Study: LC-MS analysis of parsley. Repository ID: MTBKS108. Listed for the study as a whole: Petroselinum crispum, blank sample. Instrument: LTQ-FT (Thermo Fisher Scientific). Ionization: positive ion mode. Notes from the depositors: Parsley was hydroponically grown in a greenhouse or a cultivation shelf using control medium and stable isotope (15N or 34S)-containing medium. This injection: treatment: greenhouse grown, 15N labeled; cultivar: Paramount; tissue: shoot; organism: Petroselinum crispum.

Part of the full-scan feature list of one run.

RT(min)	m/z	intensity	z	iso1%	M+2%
43.98	348.2018	4.6e4	-	-	-
43.98	526.2149	3.0e4	-	-	-
43.98	183.0860	2.5e4	-	-	-
43.98	613.9103	2.3e4	-	-	-
44.02	492.2079	5.6e4	1	21	-
44.02	433.1131	2.6e4	1	21	-
44.05	475.2175	5.6e4	-	-	-
44.05	501.2333	5.2e4	1	28	16
44.09	586.2497	4.1e4	1	30	-
44.09	592.2239	3.4e4	1	24	-
44.09	541.2046	2.5e4	1	27	-
44.12	455.1315	4.5e4	-	-	-
44.12	638.2296	3.6e4	1	34	-
44.12	183.0864	3.4e4	-	-	-
44.12	735.2266	2.8e4	1	36	-
44.15	434.2021	1.3e5	1	17	-
44.22	538.2286	4.9e4	1	29	-
44.22	685.4013	2.6e4	1	34	-
44.25	526.2144	2.7e4	-	-	-
44.25	399.1650	2.7e4	-	-	-
44.25	395.1913	2.3e4	-	-	-
44.28	504.3018	3.7e4	1	25	-
44.28	705.3592	2.5e4	2	57	-
44.31	509.2231	3.3e4	1	25	-
44.34	592.3364	5.3e4	1	20	-
44.34	539.3430	4.4e4	1	27	-
44.34	564.2916	4.3e4	1	28	-
44.34	366.0977	4.1e4	1	20	-
44.37	529.2679	1.0e5	1	19	-
44.37	435.1287	2.7e4	1	25	-
44.37	346.1861	2.7e4	-	-	-
44.40	591.3590	2.9e4	1	42	-
44.40	526.2393	2.8e4	-	-	-
44.40	581.6339	2.7e4	-	-	-
44.40	650.0599	2.5e4	-	-	-
44.43	297.1752	6.3e4	-	-	-
44.43	198.1208	5.3e4	-	-	-
44.43	297.1797	3.2e4	-	-	-
44.47	622.3833	6.5e4	1	25	-
44.47	611.1610	6.3e4	1	32	-
44.47	666.3912	5.4e4	1	28	-
44.47	423.1288	5.2e4	1	20	31
44.47	696.4384	4.2e4	1	22	-
44.47	667.1511	3.6e4	1	33	-
44.47	559.3148	3.5e4	1	19	-
44.50	757.1979	3.6e4	1	30	-
44.50	207.1016	3.4e4	-	-	-
44.50	637.1405	3.0e4	1	26	-
44.56	715.2756	4.0e4	1	32	-
44.59	699.2655	5.4e4	-	-	-
44.59	526.2178	3.5e4	-	-	-
44.59	590.3386	3.1e4	1	29	-
44.59	581.6061	3.0e4	-	-	-
44.59	650.0276	2.5e4	-	-	-
44.65	727.2086	6.4e4	1	32	-
44.65	409.1655	4.2e4	-	-	-
44.65	550.3257	2.9e4	-	-	-
44.68	353.1989	9.5e4	1	16	-
44.68	416.2675	7.2e4	1	15	-
44.68	488.3068	5.8e4	1	28	-
44.68	457.1471	2.6e4	-	-	-
44.71	697.1619	6.1e4	1	33	-
44.71	230.1372	5.6e4	-	-	-
44.71	371.2096	4.8e4	1	17	-
44.71	611.2337	3.3e4	1	43	-
44.74	460.2666	5.3e4	-	-	-
44.74	526.2300	3.9e4	-	-	-
44.74	581.6214	3.9e4	-	-	-
44.74	153.4272	3.6e4	-	-	-
44.74	650.0481	3.4e4	-	-	-
44.74	183.0860	3.0e4	-	-	-
44.74	613.9354	2.8e4	-	-	-
44.74	690.6752	2.5e4	-	-	-
44.77	677.1931	6.6e4	1	29	-
44.77	497.1139	6.5e4	1	16	-
44.77	401.1808	5.3e4	-	-	-
44.77	659.1826	3.6e4	1	23	-
44.77	715.1488	2.8e4	1	38	-
44.77	479.1036	2.4e4	-	-	-
44.80	478.1558	8.4e4	1	25	-
44.80	633.2397	5.7e4	1	33	-
44.84	245.1607	9.3e4	2	16	-
44.84	163.4431	7.5e4	3	16	-
44.84	518.3540	6.5e4	1	26	-
44.84	739.2047	4.3e4	1	33	-
44.84	245.1637	4.2e4	2	15	-
44.84	581.6137	4.0e4	-	-	-
44.84	526.2233	3.9e4	-	-	-
44.84	650.0323	3.7e4	-	-	-
44.84	613.9203	3.0e4	-	-	-
44.84	736.7006	2.7e4	-	-	-
44.84	690.6599	2.7e4	-	-	-
44.87	490.3123	7.5e4	-	-	-
44.90	168.4238	3.5e4	-	-	-
44.90	482.2600	3.2e4	1	24	-
44.90	527.2420	2.9e4	2	47	-
44.90	685.4013	2.7e4	-	-	-
44.94	465.2335	7.4e4	1	22	-
44.94	252.6316	5.6e4	2	20	-
44.94	622.1986	5.1e4	1	26	-
44.97	389.1808	7.2e4	1	21	-
44.97	505.2538	6.8e4	1	29	-
44.97	550.3227	2.7e4	-	-	-
45.00	252.6318	7.8e4	-	-	-
45.00	168.4240	7.6e4	3	19	-
45.00	482.2237	6.4e4	-	-	-
45.00	543.2209	5.4e4	1	21	-
45.00	1026.5510	4.9e4	1	45	-
45.00	653.3284	4.3e4	1	41	-
45.00	252.6350	4.3e4	2	20	-
45.00	581.6379	3.5e4	-	-	-
45.00	475.2178	2.5e4	1	30	-
45.03	699.3807	5.7e4	1	38	-
45.03	537.3274	2.6e4	-	-	-
45.03	526.2503	2.5e4	-	-	-
45.06	814.2127	1.0e5	1	21	-
45.06	212.7969	2.8e4	-	-	-
45.09	585.3307	1.2e5	1	20	-
45.09	629.2610	1.1e5	1	25	9
45.09	659.3079	9.2e4	1	31	-
45.09	476.2129	8.2e4	1	26	-
45.09	573.2944	7.2e4	1	21	-
45.09	636.3631	3.7e4	1	26	-
45.09	319.1882	2.6e4	-	-	-
45.09	690.6893	2.4e4	-	-	-
45.12	434.2022	1.1e5	1	22	-
45.12	638.3602	4.3e4	1	26	11
45.12	666.4103	3.2e4	1	27	-
45.12	752.2619	3.2e4	1	33	-
45.16	648.2139	4.5e4	1	28	-
45.16	511.1451	3.7e4	1	26	-
45.22	506.2236	6.3e4	1	27	-
45.22	697.3650	3.1e4	1	35	14
45.29	637.1405	5.8e4	1	29	-
45.29	701.3961	4.0e4	1	39	-
45.29	611.1612	2.7e4	1	28	-
45.36	520.2029	9.7e4	1	20	-
45.36	348.2018	8.8e4	1	14	-
45.36	569.1869	3.8e4	1	35	-
45.36	581.6312	3.2e4	-	-	-
45.36	430.2648	2.7e4	1	21	-
45.36	594.3516	2.7e4	-	-	-
45.39	818.2221	1.2e5	1	27	6
45.39	425.2351	5.1e4	1	27	-
45.39	523.3481	2.6e4	-	-	-
45.43	427.1601	5.0e4	1	20	-
45.43	444.1865	3.2e4	1	21	-
45.43	526.2472	2.8e4	-	-	-
45.46	467.2852	1.0e5	1	21	-
45.46	505.3374	4.1e4	1	32	-
45.46	453.1160	3.4e4	-	-	-
45.46	581.6366	2.9e4	-	-	-
45.46	540.3748	2.5e4	-	-	-
45.49	865.3345	1.0e5	1	37	13
45.49	473.2020	3.0e4	-	-	-
45.49	882.3596	2.9e4	1	46	-
45.52	415.1601	9.9e4	1	21	-
45.52	862.2983	8.4e4	1	35	-
45.52	249.0603	6.2e4	-	-	-
45.52	652.2813	2.4e4	-	-	-
45.55	271.0812	3.4e4	-	-	-
45.55	215.0667	3.4e4	-	-	-
45.55	702.2612	2.9e4	-	-	-
45.55	636.2144	2.4e4	-	-	-
45.58	308.1057	9.9e4	-	-	-
45.58	290.0871	5.4e4	-	-	-
45.58	451.0640	4.9e4	1	24	-
45.58	526.2284	4.7e4	-	-	-
45.58	724.2306	4.3e4	1	45	-
45.58	613.9331	3.8e4	-	-	-
45.58	552.5411	3.7e4	-	-	-
45.58	480.4705	3.5e4	-	-	-
45.58	690.6725	3.1e4	-	-	-
45.58	581.6070	3.0e4	-	-	-
45.58	235.5741	2.9e4	-	-	-
45.58	526.2166	2.8e4	-	-	-
45.58	157.0517	2.4e4	-	-	-
45.60	453.1921	9.8e4	-	-	-
45.60	903.3150	8.6e4	1	43	17
45.60	739.2671	6.8e4	1	35	-
45.60	479.1035	6.0e4	-	-	-
45.60	377.0870	3.8e4	-	-	-
45.60	697.1395	2.7e4	-	-	-
45.60	515.1247	2.6e4	-	-	-
45.60	771.4019	2.5e4	1	38	-
45.63	460.2940	1.1e5	1	25	-
45.63	651.1566	1.0e5	1	28	-
45.63	249.0607	9.3e4	1	12	-
45.63	661.1621	9.1e4	1	29	-
45.63	415.2361	8.6e4	1	19	-
45.63	581.6207	5.4e4	-	-	-
45.63	650.0440	4.8e4	-	-	-
45.63	1381.2936	4.6e4	-	-	-
45.63	565.1199	4.3e4	-	-	-
45.63	144.0894	4.1e4	-	-	-
45.63	525.2316	4.0e4	-	-	-
45.63	153.5509	3.7e4	-	-	-
45.63	803.2097	3.3e4	-	-	-
45.63	433.2595	2.9e4	-	-	-
45.63	413.1013	2.8e4	-	-	-
45.63	538.1409	2.6e4	-	-	-
45.63	216.1334	2.5e4	-	-	-
45.65	235.5743	6.2e4	-	-	-
45.65	216.1307	5.7e4	-	-	-
45.65	162.7279	5.2e4	-	-	-
45.65	178.1191	4.7e4	-	-	-
45.65	480.4852	4.5e4	-	-	-
45.65	157.0522	4.5e4	-	-	-
45.65	537.1457	3.9e4	-	-	-
45.65	432.2455	3.0e4	-	-	-
45.65	519.1350	2.9e4	-	-	-
45.65	471.1299	2.8e4	-	-	-
45.65	534.3231	2.5e4	-	-	-
45.65	1137.2949	2.4e4	-	-	-
45.68	487.2753	1.0e5	-	-	-
45.68	271.0813	8.6e4	-	-	-
45.68	573.1670	7.2e4	-	-	-
45.68	631.2092	6.4e4	1	30	-
45.68	526.2391	6.1e4	-	-	-
45.68	244.0877	5.5e4	2	18	-
45.68	629.3575	4.8e4	1	36	-
45.68	267.1736	4.1e4	-	-	-
45.68	395.0976	3.7e4	-	-	-
45.68	153.5513	3.6e4	-	-	-
45.68	1295.3553	3.3e4	1	59	-
45.68	244.0907	3.1e4	-	-	-
45.68	267.1775	3.0e4	-	-	-
45.68	703.3344	2.9e4	-	-	-
45.68	442.0419	2.8e4	-	-	-
45.68	921.2079	2.6e4	-	-	-
45.68	1189.3486	2.6e4	-	-	-
45.68	341.1388	2.5e4	-	-	-
45.68	979.2494	2.5e4	-	-	-
45.71	509.1061	9.9e4	1	24	-
45.71	562.3807	6.0e4	1	36	-
45.71	619.2137	4.8e4	1	33	-
45.71	581.6448	4.7e4	-	-	-
45.71	526.2529	4.7e4	-	-	-
45.71	936.1633	4.5e4	-	-	-
45.71	994.2054	4.2e4	1	68	-
45.71	595.1879	3.5e4	-	-	-
45.71	480.4936	3.3e4	-	-	-
45.71	235.5773	3.0e4	-	-	-
45.71	819.2606	3.0e4	-	-	-
45.71	736.7405	3.0e4	-	-	-
45.71	906.3618	2.8e4	-	-	-
45.75	617.3209	8.8e4	1	32	-
45.75	696.4392	6.4e4	1	35	-
45.75	650.0585	6.2e4	-	-	-
45.75	526.2433	6.0e4	-	-	-
45.75	433.1134	5.8e4	-	-	-
45.75	736.7291	4.6e4	-	-	-
45.75	1381.3275	4.4e4	-	-	-
45.75	480.4802	4.2e4	-	-	-
45.75	532.3334	2.7e4	-	-	-
45.75	553.2863	2.7e4	-	-	-
45.75	1227.8548	2.6e4	-	-	-
45.75	409.2997	2.4e4	-	-	-
45.78	516.2084	9.4e4	1	28	-
45.78	673.2879	6.3e4	-	-	-
45.78	581.6305	6.2e4	-	-	-
45.78	188.7226	5.0e4	-	-	-
45.78	283.0781	4.2e4	-	-	-
45.78	436.2182	3.9e4	-	-	-
45.78	1105.0757	3.5e4	-	-	-
45.78	361.0954	3.4e4	-	-	-
45.78	850.0674	3.1e4	-	-	-
45.78	680.3896	2.7e4	-	-	-
45.78	1004.6196	2.6e4	-	-	-
45.78	502.3182	2.4e4	-	-	-
45.81	458.1664	4.0e4	-	-	-
45.81	141.2905	3.8e4	-	-	-
45.81	425.2354	3.1e4	-	-	-
45.84	589.1928	1.3e5	1	29	-
45.84	113.0333	3.2e4	-	-	-
45.88	522.2920	3.2e4	-	-	-
45.88	561.1772	2.4e4	-	-	-
45.91	141.2907	5.0e4	-	-	-
45.91	271.0603	3.3e4	-	-	-
45.91	480.4736	3.0e4	-	-	-
45.94	526.2238	5.1e4	-	-	-
45.94	650.0362	4.8e4	-	-	-
45.94	736.7097	3.6e4	-	-	-
45.94	113.0333	3.4e4	-	-	-
45.94	480.4658	3.3e4	-	-	-
45.94	690.6626	3.2e4	-	-	-
45.94	1133.3198	2.7e4	-	-	-
45.94	442.0303	2.4e4	-	-	-
45.97	450.1978	1.1e5	1	21	-
45.97	188.3847	2.6e4	3	50	-
45.97	1130.1962	2.4e4	-	-	-
46.00	671.2563	7.8e4	1	36	-
46.00	697.1997	2.3e4	-	-	-
46.03	415.1604	7.4e4	1	14	-
46.07	376.4483	4.5e4	3	49	-
46.07	564.6674	2.9e4	-	-	-
46.07	997.3224	2.5e4	1	49	-
46.10	564.6484	4.9e4	1	18	-
46.10	526.2473	4.2e4	-	-	-
46.10	688.2825	3.0e4	1	32	-
46.14	482.2604	4.0e4	-	-	-
46.14	650.0657	3.9e4	-	-	-
46.14	523.3485	3.6e4	1	23	-
46.14	690.6938	2.8e4	-	-	-
46.14	480.4876	2.8e4	-	-	-
46.14	552.5584	2.4e4	-	-	-
46.17	484.2759	2.9e4	-	-	-
46.20	371.2068	6.2e4	1	23	-
46.20	484.2394	4.2e4	1	32	-
46.20	681.1673	3.2e4	1	28	-
46.20	581.6461	2.9e4	-	-	-
46.20	650.0743	2.8e4	-	-	-
46.23	183.0864	3.5e4	-	-	-
46.23	725.1576	2.9e4	-	-	-
46.26	475.2181	3.8e4	1	26	-
46.26	903.2216	3.3e4	1	37	-
46.29	611.2344	8.6e4	1	26	-
46.29	474.2915	4.9e4	1	18	-
46.29	609.2187	4.1e4	1	38	-
46.29	526.2383	3.6e4	-	-	-
46.29	613.9463	2.4e4	-	-	-
46.32	993.2897	1.1e5	1	58	20
46.32	717.3138	6.3e4	1	30	-
46.32	873.2107	6.0e4	1	41	-
46.32	783.1999	5.4e4	1	35	-
46.32	661.3473	5.3e4	1	34	-
46.32	506.2237	3.1e4	1	27	-
46.32	740.4652	2.5e4	-	-	-
46.34	503.1918	3.7e4	1	25	-
46.34	467.0956	3.6e4	-	-	-
46.34	803.2415	3.4e4	1	43	-
46.34	238.1433	3.2e4	-	-	-
46.34	158.7649	2.7e4	-	-	-
46.34	628.2611	2.6e4	1	44	-
46.37	581.6211	4.1e4	-	-	-
46.37	192.7951	3.8e4	-	-	-
46.37	857.2732	2.8e4	1	29	-
46.37	771.4025	2.7e4	-	-	-
46.40	411.1289	6.5e4	1	24	-
46.40	462.2340	4.1e4	1	25	-
46.40	606.4068	3.6e4	1	31	-
46.40	874.3000	3.5e4	1	51	-
46.40	289.1869	3.3e4	-	-	-
46.43	599.3050	1.1e5	1	27	-
46.43	578.3603	5.8e4	1	29	-
46.43	198.3921	4.2e4	3	39	-
46.43	552.5414	2.5e4	-	-	-
46.46	459.2625	6.8e4	1	20	-
46.46	1023.3011	6.4e4	1	46	-
46.46	526.2156	4.6e4	-	-	-
46.46	581.6046	4.5e4	-	-	-
46.46	467.2857	4.4e4	1	27	-
46.46	650.0263	4.1e4	-	-	-
46.46	480.4588	3.2e4	-	-	-
46.46	736.6952	3.1e4	-	-	-
46.46	690.6533	2.9e4	-	-	-
46.46	552.5260	2.6e4	-	-	-
46.46	503.3221	2.5e4	-	-	-
46.49	238.1439	1.2e5	-	-	-
46.49	504.3206	9.3e4	1	22	-
46.49	238.1464	7.5e4	2	19	-
46.49	699.2819	4.2e4	-	-	-
46.49	463.1242	3.9e4	1	27	-
46.49	531.3020	3.8e4	1	20	-
46.49	581.5918	3.3e4	-	-	-
46.49	1381.2446	3.2e4	-	-	-
46.49	481.2446	3.0e4	-	-	-
46.49	526.2022	2.8e4	-	-	-
46.49	613.8995	2.6e4	-	-	-
46.52	526.2221	3.0e4	-	-	-
46.52	650.0132	2.8e4	-	-	-
46.52	613.9178	2.6e4	-	-	-
46.56	297.5825	1.1e5	-	-	-
46.56	297.5868	7.7e4	2	21	-
46.56	596.1537	4.3e4	-	-	-
46.60	307.1025	5.6e4	1	17	-
46.63	562.2138	6.5e4	1	26	-
46.67	612.2503	7.0e4	1	25	-
46.67	425.0928	3.7e4	-	-	-
46.67	1065.3111	2.9e4	1	54	-
46.70	307.1025	1.0e5	1	10	-
46.70	589.1920	6.2e4	1	28	7
46.70	624.2296	2.7e4	1	28	-
46.70	903.2212	2.6e4	1	57	-
46.77	770.4571	5.8e4	1	35	-
46.77	862.4659	3.2e4	1	51	-
46.77	399.2145	3.1e4	-	-	-
46.80	813.2096	8.9e4	1	33	-
46.80	845.4393	6.5e4	1	30	14
46.80	333.5746	2.7e4	2	22	-
46.83	1261.3122	5.8e4	1	63	31
46.83	761.3397	3.2e4	1	33	-
46.83	438.2334	2.4e4	-	-	-
46.86	388.1604	2.7e4	-	-	-
46.86	467.2855	2.4e4	1	18	-
46.90	298.0839	5.0e4	-	-	-
46.90	508.2394	4.5e4	-	-	-
46.93	526.2070	3.6e4	-	-	-
46.93	613.9043	2.8e4	-	-	-
46.93	480.4496	2.6e4	-	-	-
